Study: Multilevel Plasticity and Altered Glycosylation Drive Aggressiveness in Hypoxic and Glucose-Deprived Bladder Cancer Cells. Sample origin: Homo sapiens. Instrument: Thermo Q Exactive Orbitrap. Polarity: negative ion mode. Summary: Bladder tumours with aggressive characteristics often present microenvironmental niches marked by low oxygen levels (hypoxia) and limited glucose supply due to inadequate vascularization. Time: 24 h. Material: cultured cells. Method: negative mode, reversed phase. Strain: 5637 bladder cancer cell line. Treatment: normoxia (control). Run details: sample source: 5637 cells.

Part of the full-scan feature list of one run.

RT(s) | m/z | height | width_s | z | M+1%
53 | 191.019 | 6.5e5 | 5 | - | -
53 | 243.063 | 6.0e5 | 4 | - | -
53 | 442.012 | 5.5e5 | 4 | - | -
53 | 160.061 | 4.9e5 | 7 | - | -
53 | 231.063 | 4.8e5 | 4 | - | -
53 | 321.050 | 4.8e5 | 4 | - | -
53 | 442.989 | 4.8e5 | 7 | - | -
53 | 460.030 | 4.6e5 | 5 | - | -
53 | 445.018 | 4.3e5 | 5 | - | -
53 | 250.949 | 3.9e5 | 5 | - | -
53 | 261.073 | 3.7e5 | 7 | - | -
53 | 192.970 | 3.4e5 | 6 | - | -
53 | 440.023 | 3.4e5 | 5 | - | -
53 | 202.802 | 3.4e5 | 11 | - | -
53 | 536.098 | 3.3e5 | 5 | - | -
53 | 249.056 | 3.1e5 | 5 | - | -
53 | 261.806 | 3.1e5 | 12 | - | -
53 | 129.018 | 3.0e5 | 6 | - | -
53 | 312.950 | 2.8e5 | 6 | - | -
54 | 252.974 | 7.0e5 | 7 | - | -
54 | 197.780 | 4.5e5 | 10 | - | -
54 | 199.797 | 4.1e5 | 15 | - | -
54 | 197.734 | 4.0e5 | 10 | - | -
54 | 378.014 | 3.9e5 | 11 | - | -
54 | 158.920 | 3.6e5 | 17 | - | -
54 | 292.859 | 3.0e5 | 11 | - | -
54 | 406.931 | 2.4e5 | 11 | - | -
54 | 246.849 | 2.4e5 | 7 | - | -
54 | 341.944 | 2.2e5 | 8 | - | -
54 | 199.835 | 2.1e5 | 12 | - | -
54 | 199.730 | 2.0e5 | 11 | - | -
54 | 318.877 | 2.0e5 | 10 | - | -
54 | 472.822 | 1.6e5 | 7 | - | -
54 | 162.816 | 1.3e5 | 10 | - | -
55 | 348.972 | 6.9e5 | 12 | - | -
55 | 208.867 | 6.8e5 | 12 | - | -
55 | 352.862 | 5.8e5 | 11 | - | -
55 | 197.838 | 4.5e5 | 15 | - | -
55 | 456.848 | 4.5e5 | 10 | - | -
55 | 128.891 | 4.1e5 | 16 | - | -
55 | 130.924 | 4.0e5 | 15 | - | -
55 | 130.888 | 3.5e5 | 17 | - | -
55 | 410.822 | 3.3e5 | 11 | - | -
55 | 306.825 | 2.8e5 | 15 | - | -
55 | 266.826 | 2.8e5 | 16 | - | -
55 | 319.044 | 2.6e5 | 18 | - | -
55 | 452.806 | 2.6e5 | 11 | - | -
55 | 132.922 | 2.3e5 | 16 | - | -
55 | 328.827 | 2.2e5 | 11 | - | -
55 | 446.949 | 2.2e5 | 6 | - | -
55 | 280.802 | 2.2e5 | 15 | - | -
55 | 192.890 | 2.0e5 | 10 | - | -
55 | 220.798 | 1.7e5 | 12 | - | -
55 | 199.792 | 1.6e5 | 18 | - | -
55 | 158.925 | 1.4e5 | 9 | - | -
55 | 196.951 | 1.4e5 | 6 | - | -
55 | 132.886 | 1.4e5 | 13 | - | -
55 | 252.893 | 1.3e5 | 13 | - | -
57 | 434.866 | 5.5e5 | 9 | - | -
57 | 412.884 | 4.5e5 | 10 | - | -
57 | 252.906 | 4.4e5 | 12 | - | -
57 | 268.871 | 4.2e5 | 14 | - | -
57 | 170.833 | 4.1e5 | 10 | - | -
57 | 342.802 | 4.0e5 | 15 | - | -
57 | 330.880 | 3.8e5 | 9 | - | -
57 | 125.000 | 3.8e5 | 10 | - | -
57 | 187.001 | 3.4e5 | 7 | - | -
57 | 286.840 | 3.4e5 | 11 | - | -
57 | 148.863 | 3.3e5 | 16 | - | -
57 | 289.034 | 3.2e5 | 15 | - | -
57 | 192.881 | 3.2e5 | 15 | - | -
57 | 326.830 | 3.0e5 | 12 | - | -
57 | 197.884 | 3.0e5 | 11 | - | -
57 | 162.861 | 2.9e5 | 17 | - | -
57 | 264.829 | 2.9e5 | 16 | - | -
57 | 282.799 | 2.8e5 | 11 | - | -
57 | 221.846 | 2.8e5 | 9 | - | -
57 | 404.803 | 2.6e5 | 9 | - | -
57 | 223.843 | 2.6e5 | 6 | - | -
57 | 195.886 | 2.5e5 | 21 | - | -
57 | 168.836 | 2.4e5 | 17 | - | -
57 | 208.984 | 2.3e5 | 15 | - | -
57 | 190.892 | 2.2e5 | 9 | - | -
57 | 230.849 | 2.0e5 | 14 | - | -
57 | 388.830 | 2.0e5 | 9 | - | -
57 | 290.853 | 2.0e5 | 13 | - | -
57 | 148.980 | 1.8e5 | 9 | - | -
57 | 254.903 | 1.7e5 | 8 | - | -
57 | 402.758 | 1.7e5 | 11 | - | -
57 | 400.761 | 1.7e5 | 14 | - | -
57 | 340.758 | 1.6e5 | 16 | - | -
57 | 468.931 | 1.5e5 | 10 | - | -
57 | 210.864 | 1.4e5 | 10 | - | -
58 | 336.879 | 4.9e5 | 10 | - | -
58 | 142.974 | 4.3e5 | 10 | - | -
58 | 98.973 | 4.1e5 | 17 | - | -
58 | 87.008 | 3.9e5 | 14 | - | -
58 | 292.924 | 3.2e5 | 10 | - | -
58 | 344.799 | 2.8e5 | 9 | - | -
58 | 290.969 | 2.7e5 | 10 | - | -
58 | 143.901 | 2.3e5 | 8 | - | -
58 | 330.871 | 2.2e5 | 9 | - | -
58 | 254.882 | 1.8e5 | 10 | - | -
58 | 226.837 | 1.6e5 | 8 | - | -
58 | 296.896 | 1.3e5 | 6 | - | -
58 | 251.980 | 1.1e5 | 10 | - | -
58 | 220.847 | 1.1e5 | 19 | - | -
59 | 194.937 | 4.1e5 | 8 | - | -
59 | 314.897 | 3.5e5 | 9 | - | -
59 | 216.910 | 2.3e5 | 8 | - | -
59 | 197.736 | 1.9e5 | 13 | - | -
59 | 232.893 | 1.8e5 | 10 | - | -
59 | 296.860 | 1.7e5 | 13 | - | -
59 | 195.740 | 1.5e5 | 13 | - | -
59 | 276.875 | 1.5e5 | 9 | - | -
59 | 116.071 | 1.5e5 | 11 | - | -
59 | 130.957 | 1.3e5 | 13 | - | -
59 | 130.087 | 1.3e5 | 11 | - | -
59 | 280.027 | 1.2e5 | 10 | - | -
59 | 384.788 | 1.2e5 | 7 | - | -
60 | 98.955 | 3.6e5 | 11 | - | -
60 | 174.915 | 3.5e5 | 20 | - | -
60 | 174.946 | 3.1e5 | 11 | - | -
60 | 221.903 | 2.1e5 | 24 | - | -
60 | 306.816 | 1.6e5 | 13 | - | -
60 | 338.761 | 1.2e5 | 16 | - | -
60 | 286.811 | 1.1e5 | 11 | - | -
60 | 244.815 | 9.8e4 | 14 | - | -
62 | 213.889 | 6.1e5 | 10 | - | -
62 | 274.879 | 3.5e5 | 11 | - | -
62 | 156.915 | 2.8e5 | 14 | - | -
62 | 164.947 | 2.4e5 | 17 | - | -
62 | 202.910 | 2.3e5 | 24 | - | -
62 | 302.534 | 1.8e5 | 9 | - | -
62 | 234.860 | 1.6e5 | 11 | - | -
62 | 174.905 | 7.9e4 | 8 | - | -
63 | 186.856 | 2.5e5 | 22 | - | -
63 | 138.920 | 2.4e5 | 23 | - | -
63 | 246.822 | 1.1e5 | 15 | - | -
63 | 176.911 | 9.7e4 | 13 | - | -
64 | 155.026 | 1.3e5 | 10 | - | -
64 | 184.870 | 7.7e4 | 14 | - | -
64 | 188.853 | 6.8e4 | 13 | - | -
65 | 121.943 | 4.3e5 | 17 | - | -
65 | 256.823 | 2.4e5 | 13 | - | -
65 | 140.917 | 2.1e5 | 19 | - | -
65 | 258.820 | 2.1e5 | 17 | - | -
65 | 253.827 | 1.8e5 | 27 | - | -
65 | 253.862 | 1.2e5 | 15 | - | -
65 | 198.888 | 1.2e5 | 14 | - | -
65 | 261.814 | 1.2e5 | 28 | - | -
65 | 218.896 | 1.0e5 | 15 | - | -
65 | 244.898 | 9.4e4 | 12 | - | -
65 | 232.873 | 9.2e4 | 15 | - | -
65 | 156.948 | 8.7e4 | 90 | - | -
67 | 402.996 | 1.3e5 | 15 | - | -
67 | 175.849 | 1.2e5 | 12 | - | -
67 | 341.794 | 1.1e5 | 10 | - | -
67 | 173.885 | 7.6e4 | 13 | - | -
68 | 221.835 | 6.8e5 | 13 | - | -
68 | 156.895 | 4.9e5 | 22 | - | -
68 | 104.953 | 4.6e5 | 18 | - | -
68 | 140.953 | 4.0e5 | 28 | - | -
68 | 197.818 | 3.9e5 | 18 | - | -
68 | 195.804 | 3.0e5 | 9 | - | -
68 | 171.871 | 1.8e5 | 53 | - | -
68 | 244.825 | 1.7e5 | 17 | - | -
68 | 197.821 | 1.6e5 | 13 | - | -
68 | 303.922 | 1.4e5 | 14 | - | -
68 | 222.916 | 1.4e5 | 15 | - | -
68 | 195.824 | 1.3e5 | 13 | - | -
68 | 171.888 | 1.1e5 | 51 | - | -
68 | 221.826 | 9.7e4 | 12 | - | -
68 | 339.898 | 9.6e4 | 9 | - | -
68 | 221.926 | 9.3e4 | 23 | - | -
68 | 208.941 | 8.4e4 | 9 | - | -
68 | 181.938 | 8.2e4 | 13 | - | -
69 | 181.839 | 5.3e5 | 17 | - | -
69 | 223.832 | 4.6e5 | 13 | - | -
69 | 211.831 | 4.5e5 | 17 | - | -
69 | 165.843 | 4.2e5 | 17 | - | -
69 | 181.947 | 3.3e5 | 17 | - | -
69 | 170.946 | 2.6e5 | 60 | - | -
69 | 208.837 | 2.5e5 | 17 | - | -
69 | 191.868 | 2.1e5 | 15 | - | -
69 | 213.897 | 2.1e5 | 15 | - | -
69 | 299.851 | 1.3e5 | 9 | - | -
69 | 312.813 | 1.1e5 | 8 | - | -
69 | 225.829 | 9.8e4 | 9 | - | -
69 | 224.883 | 7.4e4 | 8 | - | -
69 | 256.851 | 7.3e4 | 9 | - | -
71 | 231.864 | 4.7e5 | 14 | - | -
71 | 233.861 | 1.6e5 | 10 | - | -
71 | 129.867 | 1.3e5 | 17 | - | -
71 | 128.959 | 1.2e5 | 13 | - | -
71 | 238.881 | 1.1e5 | 14 | - | -
71 | 203.869 | 1.1e5 | 12 | - | -
71 | 232.945 | 1.1e5 | 14 | - | -
71 | 155.867 | 9.5e4 | 21 | - | -
71 | 210.834 | 8.3e4 | 9 | - | -
